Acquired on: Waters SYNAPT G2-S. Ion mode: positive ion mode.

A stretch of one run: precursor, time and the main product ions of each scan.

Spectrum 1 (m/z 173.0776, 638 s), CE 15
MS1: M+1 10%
(107.075,370)
(107.858,500)
(110.883,403)
(110.910,387)
(113.946,500)
(126.088,822)
(131.999,384)
(133.077,419)
(137.853,500)
(142.067,500)
(144.080,417)
(148.000,387)
(158.083,451)
(159.114,435)
(160.088,483)
(160.993,999)
(169.956,483)
(169.972,548)

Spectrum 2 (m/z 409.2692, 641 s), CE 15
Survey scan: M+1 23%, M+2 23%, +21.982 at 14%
(115.057,999)
(153.051,666)
(154.968,714)
(345.161,666)

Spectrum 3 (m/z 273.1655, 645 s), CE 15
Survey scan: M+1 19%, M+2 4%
(120.056,628)
(129.044,214)
(136.052,471)
(145.052,328)
(147.091,214)
(153.156,314)
(159.095,999)
(161.067,300)
(170.084,457)
(179.142,357)
(189.099,385)
(190.964,314)
(201.101,342)
(204.085,300)
(210.101,271)
(215.115,214)
(230.157,314)
(273.169,881)

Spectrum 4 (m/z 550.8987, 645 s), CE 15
(174.157,599)
(179.007,488)
(234.809,333)
(279.043,799)
(283.265,643)
(298.347,621)
(314.184,333)
(332.353,444)
(346.826,643)
(371.217,422)
(399.286,910)
(413.268,400)
(416.396,999)
(486.177,621)
(495.908,643)
(518.273,710)
(524.598,643)
(543.143,377)

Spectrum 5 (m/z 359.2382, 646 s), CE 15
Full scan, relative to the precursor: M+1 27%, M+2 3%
(113.056,51)
(116.989,52)
(129.097,52)
(165.823,56)
(197.851,96)
(231.887,72)
(243.123,54)
(266.855,51)
(268.300,91)
(271.843,66)
(272.137,84)
(282.201,71)
(286.335,67)
(287.965,59)
(301.246,86)
(304.959,59)
(342.299,72)
(359.240,999)

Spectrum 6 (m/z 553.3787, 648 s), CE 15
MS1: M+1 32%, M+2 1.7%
(118.972,187)
(144.177,549)
(158.961,437)
(184.889,836)
(189.162,300)
(195.772,187)
(198.989,374)
(209.032,275)
(219.996,362)
(260.128,400)
(281.048,312)
(283.269,350)
(300.790,237)
(325.158,549)
(380.218,237)
(429.946,212)
(487.162,449)
(553.375,999)

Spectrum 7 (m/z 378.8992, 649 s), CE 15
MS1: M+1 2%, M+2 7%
(137.068,793)
(182.935,751)
(195.101,584)
(234.089,793)
(247.126,999)
(368.946,960)

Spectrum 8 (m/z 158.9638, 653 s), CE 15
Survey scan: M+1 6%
(105.042,954)
(106.067,999)
(107.079,681)
(117.056,940)
(122.084,908)
(126.042,762)

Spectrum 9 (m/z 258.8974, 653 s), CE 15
(119.048,701)
(134.059,405)
(134.096,432)
(160.084,621)
(180.056,405)
(182.074,462)
(182.081,477)
(189.153,675)
(200.144,889)
(201.145,999)
(202.108,486)
(222.112,648)
(232.180,513)
(243.116,620)

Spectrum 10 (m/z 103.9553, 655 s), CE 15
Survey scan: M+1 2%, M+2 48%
(100.625,460)
(100.975,999)
(101.357,365)

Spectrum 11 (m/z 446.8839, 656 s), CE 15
(128.953,284)
(184.888,745)
(185.229,301)
(200.862,634)
(204.056,349)
(279.163,254)
(319.777,714)
(328.657,507)
(364.820,412)
(376.304,999)
(401.245,349)
(415.722,412)

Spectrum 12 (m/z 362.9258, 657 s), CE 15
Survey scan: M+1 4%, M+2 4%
(102.962,999)
(161.021,283)
(226.883,358)
(228.031,283)
(264.047,565)
(287.814,283)
(298.077,415)
(327.218,264)
(344.289,264)
(348.106,302)

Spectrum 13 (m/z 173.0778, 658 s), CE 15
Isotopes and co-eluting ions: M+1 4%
(105.054,942)
(106.069,512)
(114.026,666)
(117.056,879)
(117.963,640)
(118.059,999)
(118.068,512)
(144.937,842)
(148.079,487)
(151.810,692)
(151.839,538)
(159.103,819)
(160.112,460)
(160.199,461)
(161.087,871)
(163.971,487)
(164.209,666)
(173.077,743)

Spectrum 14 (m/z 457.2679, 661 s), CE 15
(112.899,239)
(128.951,196)
(184.889,999)
(224.028,239)
(252.878,171)
(255.993,154)
(277.218,120)
(346.177,137)
(373.960,162)
(415.279,239)
(420.723,196)
(438.368,341)

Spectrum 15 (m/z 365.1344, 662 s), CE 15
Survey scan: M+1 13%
(152.106,454)
(172.008,309)
(230.049,254)
(230.074,490)
(231.057,291)
(255.209,345)
(283.834,291)
(325.189,472)
(327.198,345)
(333.110,363)
(365.132,999)

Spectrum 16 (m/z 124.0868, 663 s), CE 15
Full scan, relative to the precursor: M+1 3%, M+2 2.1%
(115.899,207)
(124.086,999)

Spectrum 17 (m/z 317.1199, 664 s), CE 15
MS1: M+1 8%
(103.054,354)
(120.163,354)
(121.088,243)
(124.075,155)
(180.161,175)
(184.885,420)
(191.163,210)
(234.128,155)
(317.118,999)

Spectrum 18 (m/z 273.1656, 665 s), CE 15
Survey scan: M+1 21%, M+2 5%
(111.002,176)
(122.060,210)
(144.080,125)
(155.060,97)
(160.112,136)
(176.141,210)
(185.119,193)
(200.145,227)
(204.021,85)
(205.136,79)
(233.211,102)
(255.169,85)
(258.123,108)
(273.167,999)

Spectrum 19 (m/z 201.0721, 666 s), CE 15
(104.134,456)
(107.059,413)
(108.015,389)
(121.893,478)
(122.074,496)
(126.065,890)
(134.096,413)
(143.047,391)
(158.097,434)
(158.854,999)
(170.011,413)
(171.906,478)
(173.040,413)
(173.967,369)
(190.846,391)
(195.048,456)
(198.063,977)
(199.133,586)

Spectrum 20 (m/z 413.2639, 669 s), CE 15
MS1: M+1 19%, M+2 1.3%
(149.022,222)
(185.059,165)
(234.808,270)
(277.143,999)
(288.181,259)
(325.106,176)
(349.083,247)
(374.125,317)
(413.262,523)
(413.270,338)

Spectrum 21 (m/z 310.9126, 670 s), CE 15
(125.085,560)
(146.096,366)
(210.982,512)
(220.102,560)
(222.125,366)
(230.137,999)
(251.020,487)
(253.108,707)
(255.217,414)
(269.109,609)
(272.147,439)

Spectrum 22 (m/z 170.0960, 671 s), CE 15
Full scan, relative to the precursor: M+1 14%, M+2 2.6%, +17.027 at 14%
(108.094,290)
(116.067,445)
(118.912,270)
(124.064,191)
(128.062,417)
(129.070,200)
(133.937,271)
(138.954,136)
(139.877,236)
(144.180,191)
(152.059,392)
(156.846,345)
(157.090,151)
(158.080,490)
(158.096,372)
(161.985,817)
(168.079,263)
(170.097,999)

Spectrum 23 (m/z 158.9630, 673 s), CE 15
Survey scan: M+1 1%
(115.053,350)
(116.044,624)
(120.023,474)
(121.076,474)
(123.079,474)
(132.065,999)
(133.073,375)
(142.061,350)
(146.058,375)
(147.094,400)
(155.192,474)
(157.084,599)
(157.090,699)

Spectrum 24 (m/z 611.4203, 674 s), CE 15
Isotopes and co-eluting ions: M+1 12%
(128.012,143)
(348.181,111)
(355.072,291)
(359.446,106)
(391.882,193)
(393.970,140)
(412.435,116)
(416.001,164)
(461.507,177)
(464.838,138)
(473.767,172)
(502.986,193)
(509.511,108)
(529.508,111)
(546.837,114)
(551.850,140)
(563.461,140)
(611.419,999)

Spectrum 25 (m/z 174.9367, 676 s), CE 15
(104.048,246)
(107.059,770)
(117.046,275)
(119.072,508)
(120.078,393)
(121.078,410)
(121.091,885)
(125.082,360)
(133.076,605)
(135.012,421)
(135.090,393)
(136.019,246)
(144.082,999)
(146.095,524)
(158.069,278)
(160.099,328)
(163.032,410)
(164.038,393)

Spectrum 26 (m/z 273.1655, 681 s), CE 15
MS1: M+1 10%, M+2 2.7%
(120.081,555)
(143.080,500)
(147.088,999)
(163.124,610)
(165.071,471)
(173.096,388)
(176.144,610)
(196.109,527)
(206.155,555)
(215.117,416)
(233.031,694)
(259.136,444)
(262.113,416)

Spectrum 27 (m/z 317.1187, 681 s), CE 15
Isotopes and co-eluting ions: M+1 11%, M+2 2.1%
(120.087,418)
(200.132,999)
(203.199,375)
(244.204,625)
(274.228,649)
(293.074,375)

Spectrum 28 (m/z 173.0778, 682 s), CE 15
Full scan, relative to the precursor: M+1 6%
(104.071,534)
(104.108,699)
(106.113,667)
(110.059,934)
(111.081,700)
(115.846,734)
(115.986,500)
(117.056,667)
(128.074,634)
(130.065,600)
(132.083,885)
(139.089,834)
(144.149,500)
(160.091,567)
(161.988,934)
(162.209,800)
(165.005,999)
(173.079,567)

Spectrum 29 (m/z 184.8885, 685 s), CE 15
(134.085,425)
(144.078,375)
(147.088,524)
(147.094,649)
(171.101,999)

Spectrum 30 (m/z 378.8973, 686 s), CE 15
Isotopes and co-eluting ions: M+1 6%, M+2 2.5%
(119.025,890)
(140.116,836)
(169.212,944)
(175.066,654)
(177.848,799)
(183.236,545)
(184.777,563)
(247.102,527)
(271.016,563)
(271.264,636)
(278.766,581)
(281.103,636)
(301.321,654)
(303.138,636)
(312.158,527)
(324.050,926)
(338.910,999)
(377.066,581)

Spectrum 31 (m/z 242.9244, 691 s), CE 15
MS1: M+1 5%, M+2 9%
(105.071,785)
(111.101,927)
(130.025,761)
(134.894,927)
(139.146,904)
(156.080,666)
(161.121,666)
(162.960,785)
(170.934,927)
(174.935,927)
(183.899,666)
(185.175,690)
(186.079,999)
(194.917,690)
(202.146,690)
(206.004,832)
(217.882,666)
(240.075,714)

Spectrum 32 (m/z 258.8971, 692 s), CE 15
(104.953,411)
(128.054,351)
(128.907,411)
(131.060,548)
(149.105,411)
(150.109,294)
(160.087,431)
(161.109,333)
(172.108,568)
(177.122,783)
(179.121,431)
(184.077,490)
(189.124,313)
(200.104,627)
(203.118,999)
(207.782,783)
(218.140,646)

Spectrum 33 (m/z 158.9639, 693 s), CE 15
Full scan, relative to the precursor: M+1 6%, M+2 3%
(120.001,604)
(121.086,999)
(125.071,372)
(135.998,488)
(142.062,348)
(157.088,348)

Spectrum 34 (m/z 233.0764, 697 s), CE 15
(106.064,211)
(108.045,279)
(120.081,999)
(136.088,281)
(144.086,352)
(145.087,338)
(146.072,450)
(159.081,225)
(160.087,338)
(163.124,366)
(174.126,366)
(175.102,267)
(178.096,366)
(187.128,211)
(215.140,253)
(217.116,225)

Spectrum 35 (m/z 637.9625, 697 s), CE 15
(106.947,470)
(121.065,676)
(167.072,823)
(183.010,441)
(217.079,823)
(232.898,441)
(238.949,676)
(245.056,999)
(283.258,617)
(311.221,500)
(319.967,676)
(433.045,470)
(454.037,529)
(510.231,646)
(515.236,558)
(551.268,940)
(570.241,676)
(572.267,558)

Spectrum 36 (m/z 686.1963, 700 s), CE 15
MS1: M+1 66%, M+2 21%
(147.068,607)
(148.064,197)
(207.031,202)
(221.085,279)
(222.079,213)
(268.998,193)
(281.050,439)
(283.046,374)
(326.992,201)
(341.015,609)
(342.018,771)
(342.026,186)
(343.014,999)
(343.021,267)
(355.067,270)
(401.981,249)
(430.086,330)
(686.191,179)

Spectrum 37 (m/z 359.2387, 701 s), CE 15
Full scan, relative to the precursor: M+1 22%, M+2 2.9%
(181.118,57)
(232.779,61)
(232.810,78)
(251.046,50)
(251.154,82)
(258.122,86)
(285.209,57)
(296.918,53)
(302.244,96)
(304.191,57)
(307.115,146)
(349.059,78)
(359.240,999)

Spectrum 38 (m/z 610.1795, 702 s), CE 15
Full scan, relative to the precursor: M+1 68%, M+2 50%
(147.066,160)
(221.083,297)
(222.085,70)
(266.998,674)
(267.999,183)
(281.050,427)
(282.053,57)
(283.048,69)
(285.005,61)
(326.963,130)
(355.068,999)
(356.070,244)
(367.449,60)
(400.981,379)
(401.982,100)
(425.389,63)
(610.174,81)
(610.187,89)

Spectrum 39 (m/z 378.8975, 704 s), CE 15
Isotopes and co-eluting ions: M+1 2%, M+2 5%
(107.048,428)
(132.980,514)
(133.023,599)
(174.939,485)
(176.062,428)
(184.891,542)
(219.032,913)
(232.097,599)
(251.054,685)
(296.218,999)
(300.881,542)
(324.985,799)
(339.151,571)
(341.018,599)
(356.960,942)
(358.086,457)

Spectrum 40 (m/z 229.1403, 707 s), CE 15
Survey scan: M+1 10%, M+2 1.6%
(107.070,631)
(108.011,438)
(144.080,403)
(149.976,648)
(157.096,561)
(159.085,666)
(163.115,859)
(178.953,473)
(179.024,596)
(181.101,489)
(183.211,543)
(188.809,859)
(190.134,456)
(208.108,579)
(213.143,456)
(214.831,421)
(223.028,754)
(229.139,999)

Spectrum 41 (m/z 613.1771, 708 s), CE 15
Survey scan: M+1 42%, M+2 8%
(122.926,671)
(148.067,537)
(210.032,464)
(226.944,423)
(242.923,293)
(266.995,326)
(267.000,733)
(269.000,585)
(283.051,999)
(311.290,309)
(357.064,724)
(357.072,528)
(358.065,756)
(402.977,593)
(418.040,366)
(516.997,341)
(531.787,333)
(551.721,309)

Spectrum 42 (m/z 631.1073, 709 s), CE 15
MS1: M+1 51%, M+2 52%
(106.948,277)
(158.964,422)
(174.940,338)
(175.990,265)
(275.086,265)
(349.227,386)
(353.160,325)
(360.850,386)
(372.122,410)
(429.795,313)
(471.360,374)
(510.226,446)
(561.896,277)
(568.926,494)
(602.919,338)
(604.570,530)
(616.485,554)
(631.109,999)

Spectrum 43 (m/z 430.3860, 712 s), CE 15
(226.950,764)
(243.196,823)
(271.909,585)
(311.295,999)
(312.304,588)
(359.101,676)
(359.350,911)
(388.247,676)

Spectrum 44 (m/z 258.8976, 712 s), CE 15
(130.039,431)
(132.057,539)
(144.053,409)
(147.086,431)
(156.081,999)
(214.123,681)
(217.176,681)
(218.139,545)
(225.914,363)
(228.925,477)

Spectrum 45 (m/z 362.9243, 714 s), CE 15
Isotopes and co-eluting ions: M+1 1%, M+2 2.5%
(115.042,688)
(121.112,567)
(156.078,419)
(156.859,945)
(199.094,540)
(224.283,472)
(226.002,391)
(243.051,999)
(290.043,648)
(291.214,702)
(294.941,446)
(298.818,432)
(303.945,580)
(317.972,432)
(326.796,513)
(338.355,688)
(344.001,540)
(354.842,756)

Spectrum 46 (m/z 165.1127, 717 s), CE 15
(109.067,845)
(111.089,794)
(122.083,512)
(124.086,563)
(125.082,999)
(134.069,587)
(135.014,461)
(135.093,684)
(136.060,511)
(148.113,538)

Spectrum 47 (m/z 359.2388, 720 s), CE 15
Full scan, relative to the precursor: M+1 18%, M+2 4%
(119.084,79)
(177.100,154)
(181.095,154)
(233.117,79)
(238.115,94)
(247.294,159)
(249.112,74)
(254.928,114)
(264.771,74)
(264.867,99)
(277.145,109)
(288.126,94)
(300.098,74)
(315.131,99)
(328.126,129)
(330.103,109)
(359.241,999)

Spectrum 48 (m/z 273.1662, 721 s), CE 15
(132.047,999)
(134.094,478)
(146.100,369)
(155.048,738)
(160.112,413)
(162.118,538)
(180.082,977)
(193.136,367)
(199.088,344)
(203.142,912)
(233.180,695)

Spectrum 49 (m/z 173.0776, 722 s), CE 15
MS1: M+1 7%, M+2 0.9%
(102.871,726)
(103.881,418)
(108.913,454)
(111.099,799)
(117.842,454)
(118.052,418)
(127.056,545)
(128.002,363)
(135.090,527)
(136.088,418)
(144.076,604)
(149.132,381)
(151.835,981)
(153.057,654)
(161.091,599)
(161.103,363)
(162.076,381)
(173.081,999)

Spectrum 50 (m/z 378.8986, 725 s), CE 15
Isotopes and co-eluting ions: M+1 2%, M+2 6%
(174.016,681)
(184.992,863)
(214.255,760)
(247.787,772)
(279.095,999)

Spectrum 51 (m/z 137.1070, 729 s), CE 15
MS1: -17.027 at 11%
(106.066,837)
(108.079,441)
(111.055,691)
(120.079,604)
(121.074,581)
(121.086,651)
(137.105,999)

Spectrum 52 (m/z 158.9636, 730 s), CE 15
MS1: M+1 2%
(101.945,585)
(103.902,750)
(104.048,500)
(104.847,321)
(109.064,303)
(113.096,500)
(119.858,339)
(122.948,303)
(127.057,393)
(127.875,268)
(133.985,535)
(136.970,285)
(144.076,999)
(145.074,482)
(146.096,571)
(147.081,339)
(147.975,446)
(150.042,303)

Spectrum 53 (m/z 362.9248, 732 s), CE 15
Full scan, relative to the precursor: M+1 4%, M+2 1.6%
(121.088,999)
(124.099,553)
(158.964,464)
(197.949,428)
(199.098,339)
(210.164,464)
(210.933,375)
(245.813,428)
(258.168,339)
(269.177,464)
(316.253,606)
(338.837,428)
(351.292,731)

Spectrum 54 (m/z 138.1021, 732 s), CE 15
(137.105,999)
(137.110,547)
(138.075,618)
(138.102,839)

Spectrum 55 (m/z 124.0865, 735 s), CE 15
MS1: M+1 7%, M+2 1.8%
(102.142,240)
(102.959,216)
(105.104,114)
(107.062,90)
(119.159,150)
(121.060,102)
(124.085,999)

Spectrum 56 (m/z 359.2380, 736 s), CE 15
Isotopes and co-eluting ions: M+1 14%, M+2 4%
(125.069,213)
(156.081,154)
(185.118,235)
(189.091,125)
(221.129,162)
(236.110,169)
(270.904,162)
(317.145,110)
(337.718,125)
(341.357,184)
(359.240,999)

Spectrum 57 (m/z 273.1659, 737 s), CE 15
(110.095,163)
(132.072,379)
(150.093,155)
(174.102,241)
(175.136,138)
(184.086,232)
(186.096,146)
(186.129,181)
(188.105,145)
(189.069,344)
(189.149,198)
(191.097,353)
(231.163,198)
(232.087,198)
(232.181,215)
(243.109,144)
(257.143,146)
(273.167,999)

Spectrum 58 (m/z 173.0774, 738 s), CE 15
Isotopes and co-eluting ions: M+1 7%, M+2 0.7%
(106.063,524)
(109.893,999)
(116.966,400)
(117.838,949)
(122.967,475)
(124.000,375)
(126.034,771)
(132.084,774)
(140.064,599)
(145.875,524)
(146.130,524)
(154.150,475)
(161.102,774)
(162.087,624)
(163.006,494)
(165.063,624)
(165.807,400)
(173.074,450)

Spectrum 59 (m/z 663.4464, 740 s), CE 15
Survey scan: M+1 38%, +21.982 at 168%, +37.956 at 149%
(242.929,76)
(327.071,98)
(327.082,232)
(328.083,75)
(383.138,429)
(384.149,73)
(393.779,98)
(439.197,241)
(439.207,364)
(495.263,999)
(496.265,511)
(551.322,272)
(552.327,146)
(553.329,80)
(607.380,153)
(607.395,210)
(608.396,134)
(663.447,368)

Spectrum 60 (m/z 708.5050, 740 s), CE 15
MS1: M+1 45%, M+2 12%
(216.836,101)
(237.967,245)
(439.197,216)
(440.201,141)
(495.265,799)
(503.232,200)
(537.144,118)
(551.314,180)
(551.335,278)
(552.334,195)
(607.381,511)
(608.403,237)
(624.404,101)
(657.623,108)
(662.379,150)
(663.451,999)
(664.441,121)
(678.362,154)

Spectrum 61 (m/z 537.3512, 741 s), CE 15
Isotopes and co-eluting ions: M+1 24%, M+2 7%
(257.124,534)
(273.213,575)
(274.063,657)
(274.198,588)
(282.051,698)
(304.377,807)
(365.407,630)
(368.698,862)
(420.200,698)
(435.363,725)
(468.419,739)
(494.879,616)
(496.388,999)
(506.016,630)
(525.888,643)
(528.234,698)
(531.247,547)
(533.698,643)

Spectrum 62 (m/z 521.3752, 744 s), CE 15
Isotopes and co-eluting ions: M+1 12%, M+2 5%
(128.146,999)
(230.885,319)
(250.120,510)
(270.965,340)
(279.823,319)
(324.978,425)
(339.166,340)
(384.176,723)
(388.106,340)
(390.878,425)
(441.348,574)
(473.105,425)

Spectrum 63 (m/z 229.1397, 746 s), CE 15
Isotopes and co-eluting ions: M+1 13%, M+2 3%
(107.059,509)
(110.972,716)
(131.853,735)
(135.106,547)
(139.895,488)
(149.081,434)
(159.028,603)
(160.900,528)
(165.170,698)
(171.076,547)
(175.085,471)
(183.937,584)
(188.920,471)
(189.118,999)
(199.250,434)
(201.989,565)
(221.067,584)
(229.137,433)

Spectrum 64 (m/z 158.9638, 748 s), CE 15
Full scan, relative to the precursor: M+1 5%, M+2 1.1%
(115.053,410)
(115.122,285)
(120.054,999)
(121.077,392)
(123.078,803)
(131.071,518)
(146.084,482)

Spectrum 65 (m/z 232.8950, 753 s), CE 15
(124.086,726)
(132.079,340)
(148.110,818)
(150.103,500)
(158.094,999)
(175.096,431)
(176.143,386)
(177.139,590)
(179.104,500)
(181.073,590)
(189.126,409)
(190.105,386)
(190.161,477)
(204.783,545)
(205.150,545)

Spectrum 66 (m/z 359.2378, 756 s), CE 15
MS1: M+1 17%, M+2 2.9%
(123.939,62)
(158.963,65)
(186.883,54)
(213.272,162)
(255.150,58)
(257.936,54)
(260.161,108)
(269.132,73)
(304.186,131)
(307.783,69)
(317.132,77)
(330.129,54)
(336.106,100)
(359.241,999)

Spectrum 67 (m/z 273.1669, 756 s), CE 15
(122.928,371)
(125.082,264)
(128.060,251)
(139.093,432)
(149.084,278)
(159.089,418)
(190.122,404)
(191.129,668)
(197.113,208)
(200.105,264)
(203.082,376)
(203.120,223)
(215.123,348)
(230.163,264)
(273.163,999)

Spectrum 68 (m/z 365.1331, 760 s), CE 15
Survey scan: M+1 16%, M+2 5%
(167.088,500)
(222.119,500)
(239.247,466)
(241.042,633)
(267.057,533)
(310.199,664)
(361.382,999)
(365.134,999)

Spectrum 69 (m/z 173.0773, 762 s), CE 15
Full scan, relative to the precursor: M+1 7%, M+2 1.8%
(109.074,999)
(112.847,383)
(113.976,307)
(117.034,815)
(124.094,400)
(129.071,292)
(131.964,321)
(132.054,461)
(132.077,492)
(137.066,427)
(143.894,492)
(145.063,430)
(146.000,338)
(148.948,492)
(149.083,722)
(158.099,323)
(165.086,738)
(170.026,400)

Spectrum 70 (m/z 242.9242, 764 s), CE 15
(124.086,999)
(146.160,263)
(148.086,368)
(181.086,631)
(183.088,333)
(184.091,368)
(185.074,280)
(200.110,473)
(204.150,263)
(214.107,333)

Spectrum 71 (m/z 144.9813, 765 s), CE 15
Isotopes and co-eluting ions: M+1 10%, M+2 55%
(103.957,985)
(104.050,814)
(105.952,499)
(105.956,678)
(131.072,925)
(134.084,999)
(143.073,592)

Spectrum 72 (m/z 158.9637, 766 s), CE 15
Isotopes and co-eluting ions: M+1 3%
(103.129,280)
(105.868,542)
(106.100,332)
(111.050,268)
(121.076,322)
(122.083,440)
(122.106,237)
(126.169,288)
(130.923,999)
(134.089,474)
(136.019,440)
(139.855,559)
(142.168,237)
(143.073,254)

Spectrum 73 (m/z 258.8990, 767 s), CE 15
(107.073,720)
(115.057,441)
(159.063,859)
(159.092,441)
(162.098,604)
(172.054,604)
(173.103,697)
(174.131,999)
(175.077,488)
(176.108,418)
(176.126,674)
(178.110,697)
(186.080,395)
(186.130,395)
(203.130,465)
(220.121,372)
(231.147,511)
(245.059,976)

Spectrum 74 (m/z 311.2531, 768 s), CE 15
(149.106,912)
(154.063,677)
(166.107,999)
(184.884,559)
(189.052,500)
(197.202,559)
(213.110,441)
(216.137,706)
(225.160,735)
(241.142,412)
(281.919,529)
(284.832,588)
(287.142,559)
